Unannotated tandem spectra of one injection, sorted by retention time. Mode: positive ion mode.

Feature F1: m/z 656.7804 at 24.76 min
m/z (Th)	height
639.453	999
638.606	877
621.613	316
596.526	461
583.518	461
375.289	323
340.285	618
339.229	910
338.137	939
261.293	380

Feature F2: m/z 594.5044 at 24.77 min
m/z (Th)	height
362.203	93
346.208	904
344.193	420
313.236	999
282.279	328
280.263	162
264.181	79
263.237	218
248.098	76
245.226	99

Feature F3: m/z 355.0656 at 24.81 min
m/z (Th)	height
339.156	54
338.372	256
337.279	552
327.370	104
294.928	201
285.074	269
268.974	61
267.880	105
266.961	999
223.133	116

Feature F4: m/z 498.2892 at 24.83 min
m/z (Th)	height
481.376	186
480.374	404
454.376	49
438.401	107
380.265	62
366.197	51
358.303	51
357.353	150
304.302	182
216.954	999

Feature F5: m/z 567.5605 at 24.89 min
m/z (Th)	height
549.525	53
286.337	200
285.297	683
284.282	999
283.281	688
282.263	169

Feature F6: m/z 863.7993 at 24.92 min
m/z (Th)	height
854.644	402
845.564	787
841.895	490
803.713	483
776.622	999
678.785	624
660.581	404
607.117	419
603.748	452
602.593	490

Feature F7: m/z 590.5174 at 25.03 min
m/z (Th)	height
573.522	822
572.503	524
531.440	92
530.344	98
529.532	116
456.466	236
455.863	363
455.252	366
450.429	999
335.189	242

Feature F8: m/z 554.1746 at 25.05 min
m/z (Th)	height
537.519	999
536.522	225
535.758	48
285.281	64
284.276	168
283.320	218
282.353	81
272.326	61
271.330	99

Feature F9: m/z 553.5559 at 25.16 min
m/z (Th)	height
284.259	521
283.262	999
282.264	480
272.279	263
271.255	519
270.250	277

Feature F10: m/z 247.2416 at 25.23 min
m/z (Th)	height
191.140	546
177.111	651
165.111	312
163.082	816
151.090	251
149.073	999
135.029	996
121.009	470
109.050	219
95.081	200

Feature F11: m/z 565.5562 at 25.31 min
m/z (Th)	height
284.252	523
283.263	999
282.265	500

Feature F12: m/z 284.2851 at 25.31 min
m/z (Th)	height
284.284	155
267.265	999
266.274	136
249.250	532
248.272	75
247.244	65

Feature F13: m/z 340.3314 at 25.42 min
m/z (Th)	height
324.981	347
322.308	999
312.327	798
308.252	279
186.023	511
128.953	954
111.080	286
109.101	327
95.085	435
94.990	288

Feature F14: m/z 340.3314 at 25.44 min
m/z (Th)	height
324.903	124
323.321	627
322.300	999
312.270	284
305.381	88
287.326	107
281.166	98
280.182	190
269.196	763
266.251	169

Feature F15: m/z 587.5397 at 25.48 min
m/z (Th)	height
570.463	303
569.555	698
532.335	235
531.387	999
527.424	164
513.373	246
452.713	144
446.404	174
311.217	141
306.333	329

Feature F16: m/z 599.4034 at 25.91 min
m/z (Th)	height
573.659	40
568.722	43
221.181	291
220.178	999
219.174	922
128.953	55
108.965	41

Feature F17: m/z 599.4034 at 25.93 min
m/z (Th)	height
582.448	376
581.702	314
580.815	50
543.440	53
526.468	49
221.145	395
220.109	999
219.107	839
203.115	41

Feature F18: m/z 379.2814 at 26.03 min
m/z (Th)	height
362.302	112
361.347	999
343.302	124
323.366	60
320.248	120
319.256	99
315.304	62
281.348	54
267.290	69
219.207	65

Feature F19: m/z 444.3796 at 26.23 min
m/z (Th)	height
400.048	97
365.303	144
328.900	104
176.992	999
164.090	90
114.913	82

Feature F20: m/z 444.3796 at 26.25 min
m/z (Th)	height
444.375	999
429.174	898
427.434	994
426.517	650
386.080	209
384.317	288
381.420	260
326.342	207
176.966	655
109.109	182

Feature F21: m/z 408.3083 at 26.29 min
m/z (Th)	height
391.256	509
390.276	501
363.219	999
362.342	533
348.082	226
327.306	635
326.210	176
266.123	355
250.135	496
221.079	485

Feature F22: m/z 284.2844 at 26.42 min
m/z (Th)	height
267.255	999
266.247	122
249.241	538
248.240	40
247.213	55
214.159	42

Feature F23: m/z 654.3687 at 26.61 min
m/z (Th)	height
637.382	999
636.523	130
599.375	51
596.590	69
593.396	78
569.285	83
511.187	133
317.287	46
316.292	50

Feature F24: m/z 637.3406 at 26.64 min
m/z (Th)	height
637.342	956
581.288	831
581.218	201
525.227	208
525.164	125
393.086	71
353.188	999
297.125	113
241.062	68
165.031	139

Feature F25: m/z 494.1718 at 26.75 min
m/z (Th)	height
486.064	60
477.514	171
476.540	999
475.569	348
458.402	65
450.309	68
449.459	82
436.510	147
435.459	58
434.509	135

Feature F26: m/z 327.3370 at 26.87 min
m/z (Th)	height
310.387	365
309.279	999
285.293	97
268.209	56
267.207	79
255.293	70
251.013	471
243.155	67
174.983	57
132.997	60

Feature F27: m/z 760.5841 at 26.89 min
m/z (Th)	height
743.484	56
742.556	72
505.205	164
504.205	71
503.135	96
431.147	85
283.091	118
281.951	53
280.992	105
183.947	999

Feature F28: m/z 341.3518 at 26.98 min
m/z (Th)	height
325.987	338
324.987	999
290.887	108
271.283	152
234.918	210
182.077	98
157.896	105
152.958	93
144.186	102
128.954	932

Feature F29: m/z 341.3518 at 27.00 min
m/z (Th)	height
326.098	171
325.082	564
324.380	286
323.302	999
295.254	154
281.208	95
271.220	159
267.264	117
227.056	96
211.037	139

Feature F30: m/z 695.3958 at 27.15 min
m/z (Th)	height
677.706	140
676.820	67
659.684	46
658.452	56
637.412	999
635.693	61
611.204	109
610.254	94
597.711	139
571.654	59

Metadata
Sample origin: Homo sapiens
MS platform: LTQ Orbitrap Velos
Sample: method: lipidomics, positive mode; time: 7 hours; material: Calu-3 2B4 cells; treatment: icMERS-CoV infection
Project: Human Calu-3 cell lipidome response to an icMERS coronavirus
